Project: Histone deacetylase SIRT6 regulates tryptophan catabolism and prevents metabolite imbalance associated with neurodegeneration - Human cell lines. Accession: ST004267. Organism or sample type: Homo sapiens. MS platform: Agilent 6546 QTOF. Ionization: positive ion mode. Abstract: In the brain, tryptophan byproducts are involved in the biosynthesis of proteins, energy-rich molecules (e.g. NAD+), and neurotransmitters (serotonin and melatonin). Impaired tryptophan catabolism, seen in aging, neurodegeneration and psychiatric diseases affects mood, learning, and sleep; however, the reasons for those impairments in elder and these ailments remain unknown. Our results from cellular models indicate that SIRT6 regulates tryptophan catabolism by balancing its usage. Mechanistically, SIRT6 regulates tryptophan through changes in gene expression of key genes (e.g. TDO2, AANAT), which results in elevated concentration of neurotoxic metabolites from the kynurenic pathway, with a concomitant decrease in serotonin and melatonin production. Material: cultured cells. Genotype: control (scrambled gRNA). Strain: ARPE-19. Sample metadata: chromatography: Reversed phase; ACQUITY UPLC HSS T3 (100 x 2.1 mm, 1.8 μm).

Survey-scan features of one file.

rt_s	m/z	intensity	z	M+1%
114	135.003	2.7e5	-	-
114	851.053	2.4e5	1	28
114	687.109	2.3e5	-	-
114	895.016	1.8e5	1	26
115	322.076	1.5e6	1	12
115	508.002	8.7e5	1	13
116	327.080	1.9e6	1	13
116	212.053	1.6e6	1	8
116	305.097	1.0e6	1	12
116	148.060	5.7e5	1	6
116	190.071	5.1e5	-	-
116	228.026	3.6e5	-	-
116	343.053	3.5e5	-	-
116	648.148	2.0e5	-	-
117	255.097	3.6e5	1	15
117	349.061	2.9e5	1	15
117	118.123	2.5e5	-	-
119	184.073	2.2e6	1	6
119	261.087	3.2e5	1	11
119	132.102	1.9e5	1	8
120	206.055	4.4e5	1	6
120	766.063	2.7e5	1	28
120	788.045	1.7e5	1	28
121	484.276	6.7e5	1	25
121	242.641	2.1e5	2	28
122	170.117	1.7e5	-	-
122	242.063	1.7e5	1	9
124	80.948	4.2e5	-	-
124	146.117	3.1e5	-	-
124	96.922	1.8e5	-	-
125	217.068	1.1e6	1	8
125	233.042	2.0e5	-	-
126	244.092	1.3e6	1	11
126	64.015	7.5e5	1	3
126	266.074	5.4e5	1	11
126	167.092	4.4e5	-	-
126	112.050	3.8e5	-	-
126	282.048	1.8e5	-	-
127	370.051	3.4e5	-	-
127	136.062	2.7e5	-	-
127	196.073	1.7e5	-	-
129	160.134	1.0e7	1	9
129	348.070	1.3e6	1	12
129	708.079	6.1e5	1	25
129	269.124	3.3e5	1	15
129	141.066	3.1e5	-	-
130	664.118	1.4e7	1	25
130	686.098	3.3e6	1	24
130	332.562	1.9e6	2	29
130	675.107	1.1e6	2	55
130	101.003	1.1e6	-	-
130	686.599	4.1e5	-	-
130	697.088	3.4e5	2	54
130	239.106	3.4e5	-	-
130	178.086	2.1e5	1	12
130	702.071	1.7e5	1	28
131	118.087	2.4e7	1	7
131	72.081	3.3e6	1	5
131	123.055	1.1e6	1	7
131	196.100	3.9e5	1	10
131	145.037	2.7e5	-	-
131	361.182	2.0e5	-	-
131	140.068	1.7e5	-	-
132	146.092	5.8e5	-	-
132	192.159	5.2e5	1	10
132	971.199	4.1e5	1	40
132	203.139	3.3e5	-	-
132	148.097	3.0e5	-	-
132	993.180	2.0e5	1	41
132	360.083	1.8e5	1	16
134	308.092	2.2e7	1	14
134	204.124	2.0e7	1	11
134	150.058	5.3e6	1	6
134	338.101	1.9e6	1	14
134	645.184	4.8e5	-	-
134	133.032	2.4e5	-	-
135	182.081	7.3e6	1	10
135	615.174	3.9e6	1	25
135	170.081	1.2e6	1	9
135	920.241	4.7e5	1	40
135	198.087	2.7e5	1	11
135	629.160	2.6e5	1	27
135	165.054	2.6e5	1	13
135	156.076	2.4e5	1	7
135	219.133	2.4e5	1	11
135	922.253	2.4e5	1	37
135	307.149	2.3e5	-	-
135	261.144	2.0e5	1	15
135	219.097	1.9e5	1	12
135	248.149	1.8e5	1	14
135	470.143	1.7e5	1	24
136	613.159	2.1e6	1	25
136	380.112	1.1e6	1	16
136	637.156	8.7e5	1	27
136	308.130	7.1e5	1	18
136	687.195	2.5e5	1	27
136	453.171	2.2e5	1	21
137	86.096	5.8e6	-	-
137	330.073	2.2e6	1	15
137	307.083	9.1e5	2	25
137	346.046	4.6e5	1	13
137	635.140	4.6e5	1	26
137	198.037	2.5e5	1	8
137	344.058	2.4e5	1	14
137	402.093	1.8e5	1	18
137	152.032	1.7e5	-	-
139	241.154	1.2e6	1	13
139	184.073	6.9e5	1	7
139	130.050	3.0e5	-	-
139	352.054	2.8e5	1	14
140	229.154	1.2e6	1	13
140	116.070	4.7e5	-	-
140	162.112	3.6e5	1	7
140	242.063	2.9e5	-	-
140	203.139	2.9e5	-	-
140	147.076	2.4e5	1	7
141	154.047	7.3e5	1	6
141	132.065	2.9e5	1	13
142	263.160	3.6e5	1	15
144	132.104	3.9e7	-	-
144	133.106	1.1e7	1	8
144	86.097	1.1e7	1	6
144	154.084	1.4e6	1	7
144	176.065	4.9e5	1	7
144	263.196	4.5e5	1	15
144	176.037	2.9e5	1	7
144	285.178	2.8e5	1	14
144	170.057	2.6e5	-	-
144	370.200	1.8e5	1	24
145	260.149	3.1e5	-	-
147	173.078	7.7e5	1	8
147	215.139	3.3e5	1	14
147	282.191	3.1e5	-	-
149	262.165	2.0e6	1	15
149	329.041	2.4e5	1	12
150	185.042	4.0e5	1	8
150	148.060	3.8e5	-	-
151	212.074	1.0e6	1	12
151	168.063	6.4e5	1	7
151	146.081	6.0e5	1	9
151	203.139	3.4e5	-	-
153	218.139	1.6e7	1	11
155	250.959	5.9e5	1	7
155	228.977	2.3e5	1	9
156	350.101	4.7e5	1	16
159	262.165	6.8e5	1	15
159	189.123	3.0e5	1	10
160	221.092	3.5e5	1	14
161	80.948	1.9e5	-	-
163	122.096	5.3e5	1	11
165	271.074	1.4e6	1	13
168	239.106	2.8e5	-	-
171	217.154	3.3e5	1	14
175	177.102	2.6e5	1	13
176	250.093	1.7e5	1	13
178	230.138	9.2e5	1	12
179	247.128	3.8e5	1	14
183	551.966	2.2e5	-	-
185	311.123	2.4e5	1	19
185	402.093	2.2e5	1	19
186	194.048	2.7e5	1	7
186	216.030	1.8e5	1	7
188	157.083	1.9e5	-	-
191	115.039	7.8e6	1	5
191	155.031	1.6e6	1	6
191	133.049	1.4e6	1	6
191	87.044	1.1e6	1	5
191	309.055	8.7e5	1	12
191	177.013	7.4e5	1	6
191	140.068	4.6e5	1	6
191	206.055	2.9e5	1	8
191	331.037	2.6e5	1	13
191	692.955	2.3e5	1	23
194	199.057	2.6e5	1	9
195	367.150	1.4e6	1	21
195	389.131	1.7e5	1	24
196	64.016	4.0e6	-	-
198	139.036	2.4e5	1	6
199	394.127	5.2e5	1	17
199	99.044	3.6e5	1	6
201	240.102	9.3e5	1	17
205	217.104	1.3e6	1	10
206	529.984	5.6e5	1	13
206	360.201	3.0e5	1	23
206	243.170	1.9e5	1	16
208	210.050	2.9e5	1	11
209	166.089	3.8e7	-	-
209	167.090	1.6e7	1	8
209	120.081	8.5e6	1	8
209	331.165	1.9e6	1	22
209	188.068	1.5e6	1	10
209	204.042	5.8e5	1	11
209	673.081	5.7e5	1	22
209	149.060	4.0e5	1	11
209	131.049	3.8e5	1	11
209	103.054	2.6e5	1	11
209	107.049	1.9e5	1	9
209	404.184	1.8e5	1	24
213	265.154	2.0e6	1	16
213	280.129	5.6e5	1	16
213	295.128	2.8e5	1	18
214	122.058	8.9e6	1	6
214	100.076	8.6e6	1	6
214	221.126	9.0e5	1	11
214	199.144	6.9e5	1	12
214	138.031	2.1e5	1	9
215	237.087	3.8e6	1	13
215	259.069	3.1e5	1	15
215	249.126	1.9e5	1	14
218	209.092	5.9e5	1	12
219	221.092	5.6e5	1	13
220	206.138	1.9e5	1	11
221	508.002	7.0e5	-	-
223	233.149	5.7e5	1	12
223	283.074	3.0e5	1	16
226	220.119	1.8e7	1	10
226	461.211	1.2e7	1	19
226	242.100	1.2e7	1	10
226	258.073	1.3e6	1	11
226	157.083	6.0e5	1	8
226	483.191	4.4e5	1	22
226	264.081	1.8e5	1	13
229	189.123	2.8e5	1	9
229	359.178	1.8e5	-	-
230	384.114	1.9e5	1	19
233	219.133	3.0e5	-	-
234	186.019	1.9e5	1	6
236	483.120	3.2e5	1	21
239	261.144	1.7e5	1	15
246	237.123	3.3e5	1	15
246	488.685	2.6e5	2	53
255	553.206	1.7e5	2	60
257	233.149	2.9e5	1	12
258	203.139	7.8e5	1	11
260	157.083	1.2e6	1	7
263	189.123	2.7e5	1	10
264	146.117	4.9e5	1	8
265	234.079	2.2e5	1	12
272	232.154	1.4e6	1	13
278	247.128	5.7e5	1	12
280	261.144	6.3e5	1	13
295	232.155	1.3e7	1	12
315	261.130	1.0e6	1	12
319	249.157	1.8e6	1	15
319	227.175	1.6e6	1	14
319	475.325	8.7e5	1	26
319	265.131	2.0e5	1	16
322	157.083	5.1e5	1	7
324	231.170	2.5e5	1	15
337	122.081	2.7e5	-	-
353	298.096	2.2e6	1	15
361	261.144	2.7e5	1	14
369	244.154	1.9e5	1	16
372	335.106	3.5e6	1	20
377	291.144	2.6e5	1	18
378	295.165	2.4e5	1	22
378	223.107	2.2e5	1	15
382	178.134	4.0e5	1	11
387	159.091	3.1e5	-	-
387	712.091	2.8e5	1	26
388	205.100	3.7e7	-	-
388	206.101	1.4e7	1	8
388	409.188	1.2e7	1	23
388	188.071	1.1e7	1	12
388	231.170	7.5e5	1	13
388	227.079	5.9e5	1	13
391	261.144	5.1e5	1	14
391	243.053	1.8e5	1	15
392	318.181	1.9e6	1	22
393	114.092	3.2e7	1	12
393	227.176	1.7e7	1	13
393	136.074	1.4e7	1	7
393	249.157	2.6e6	1	15
393	152.047	3.9e5	1	7
396	498.268	1.7e5	-	-
397	227.558	2.9e5	2	25
397	508.002	1.7e5	1	13
398	295.165	3.1e5	1	19
399	712.218	1.9e5	-	-
399	830.754	1.8e5	-	-
399	712.362	1.7e5	1	8
401	305.157	1.1e6	1	14
401	300.201	2.7e5	1	17
403	413.141	5.6e5	1	19
403	192.069	3.0e5	1	10
403	214.050	2.5e5	-	-
404	786.163	1.0e6	1	34
404	348.070	8.4e5	1	12
404	439.101	7.6e5	1	20
404	808.145	2.6e5	1	36
404	708.366	1.8e5	-	-
404	826.260	1.8e5	-	-
407	958.947	2.5e5	3	89
407	322.176	2.4e5	-	-
407	822.242	2.3e5	-	-
407	822.099	2.1e5	-	-
407	822.385	1.9e5	-	-
408	679.066	2.1e5	-	-
409	709.936	1.1e7	1	3
409	828.091	1.1e7	1	5
409	710.079	1.0e7	1	1
409	710.222	8.0e6	1	0
409	709.793	7.9e6	1	7
409	828.425	7.6e6	1	1
409	827.923	7.5e6	3	135
409	710.365	5.0e6	-	-
409	993.506	4.3e6	1	13
409	993.706	4.1e6	1	6
409	621.444	3.2e6	-	-
409	621.319	3.2e6	-	-
409	993.907	3.1e6	1	4
409	993.305	3.1e6	1	38
409	709.648	3.0e6	1	48
409	827.755	2.8e6	-	-
409	710.507	2.8e6	-	-
409	828.758	2.6e6	-	-
409	621.569	2.4e6	-	-
409	621.193	2.3e6	2	66
409	994.107	2.0e6	1	2
409	993.104	1.2e6	-	-
409	621.068	9.3e5	1	19
409	621.820	7.0e5	-	-
409	831.752	4.3e5	3	76
409	621.945	3.9e5	-	-
409	997.900	3.5e5	1	15
409	244.154	3.4e5	1	15
409	831.585	3.3e5	3	130
409	998.101	3.3e5	-	-
409	442.146	3.2e5	1	24
409	998.301	2.6e5	-	-
409	997.700	2.5e5	1	40
409	792.075	2.2e5	2	59
409	168.174	2.0e5	-	-
409	912.587	1.7e5	-	-
409	998.501	1.7e5	-	-
411	794.412	5.1e5	-	-
411	681.068	4.9e5	-	-
411	681.211	4.3e5	-	-
411	794.244	3.9e5	3	117
411	794.746	3.6e5	-	-
411	680.925	3.6e5	-	-
411	681.354	3.4e5	-	-
411	953.092	2.4e5	-	-
411	953.292	2.2e5	-	-
411	681.498	2.1e5	-	-
411	952.891	1.9e5	1	30
411	680.781	1.7e5	-	-
411	794.077	1.7e5	1	67
412	677.494	1.3e6	-	-
412	677.637	1.3e6	-	-
412	790.242	1.3e6	1	5
412	677.351	1.1e6	1	7
412	790.075	1.0e6	3	117
412	677.781	7.7e5	1	10
412	790.576	7.4e5	-	-
412	948.088	5.7e5	-	-
412	948.289	5.4e5	-	-
412	677.923	5.4e5	1	33
412	592.933	5.2e5	-	-
412	593.058	4.9e5	-	-
412	947.888	4.4e5	1	29
412	677.207	4.4e5	1	35
412	789.908	4.2e5	1	66
412	592.808	3.8e5	2	57
412	948.489	3.7e5	-	-
412	593.184	3.4e5	1	14
412	678.067	3.0e5	-	-
412	948.689	2.2e5	-	-
412	947.687	1.8e5	-	-
416	706.084	1.1e7	1	2
416	706.228	1.0e7	1	1
416	823.597	9.7e6	1	5
416	705.941	8.0e6	1	6
416	706.370	7.9e6	1	0
416	823.931	7.0e6	1	1
416	823.429	6.9e6	3	135
416	706.513	4.8e6	-	-
416	617.949	3.9e6	-	-
416	988.113	3.8e6	1	13
416	618.074	3.8e6	-	-
416	988.314	3.7e6	1	6
416	705.796	3.0e6	1	46
416	987.912	2.9e6	1	31
416	618.199	2.8e6	-	-
416	988.514	2.8e6	1	4
416	617.823	2.8e6	2	66
416	706.655	2.7e6	-	-
416	823.261	2.6e6	-	-
416	824.264	2.4e6	-	-
416	988.714	1.8e6	1	2
416	987.711	1.1e6	-	-
416	617.697	1.1e6	1	21
416	618.449	7.7e5	-	-
416	618.574	4.7e5	-	-
416	549.399	4.1e5	-	-
416	549.510	3.9e5	-	-
416	549.287	3.2e5	3	97
416	992.708	3.2e5	-	-
416	992.508	3.1e5	-	-
416	992.909	2.4e5	-	-
